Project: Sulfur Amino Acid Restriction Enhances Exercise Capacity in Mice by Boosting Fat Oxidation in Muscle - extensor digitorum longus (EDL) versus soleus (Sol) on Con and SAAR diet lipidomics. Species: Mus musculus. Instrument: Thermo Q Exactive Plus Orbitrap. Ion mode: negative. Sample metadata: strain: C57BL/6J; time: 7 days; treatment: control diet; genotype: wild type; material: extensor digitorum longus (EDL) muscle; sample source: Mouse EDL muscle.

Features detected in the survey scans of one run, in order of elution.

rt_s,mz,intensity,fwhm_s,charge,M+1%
736,987.620,2.5e5,8,1,55
736,596.569,2.2e5,11,-,-
736,678.981,2.1e5,57,-,-
736,827.505,1.7e5,8,-,-
736,894.529,1.7e5,10,-,-
736,784.514,1.4e5,36,-,-
737,769.503,3.5e5,11,1,47
737,858.529,2.5e5,17,-,-
739,597.564,7.1e5,10,1,42
739,951.524,4.6e5,10,1,63
739,795.593,2.6e5,17,1,63
739,413.217,2.4e5,14,-,-
739,359.296,2.0e5,18,-,-
739,921.734,1.5e5,11,1,72
740,732.294,9.7e5,10,1,33
740,372.317,8.0e5,11,-,-
740,904.571,5.5e5,11,1,49
740,375.289,5.3e5,10,1,23
740,349.268,5.0e5,8,1,25
740,263.950,4.0e5,20,-,-
740,600.485,3.8e5,10,1,29
740,427.246,3.7e5,10,1,34
740,454.265,3.1e5,8,-,-
740,374.293,2.9e5,10,-,-
740,890.555,2.5e5,15,1,45
740,627.572,2.1e5,7,-,-
740,369.210,2.1e5,10,-,-
740,419.296,2.1e5,13,-,-
740,967.756,2.1e5,14,1,60
740,613.499,2.0e5,11,1,61
740,954.496,2.0e5,8,-,-
740,496.312,1.8e5,11,-,-
740,981.769,1.5e5,10,1,74
740,414.289,1.5e5,7,-,-
740,415.285,1.5e5,10,-,-
740,913.583,1.4e5,7,-,-
740,515.214,1.4e5,10,-,-
742,640.516,3.2e5,13,1,49
742,469.294,1.9e5,8,-,-
742,446.328,1.8e5,10,-,-
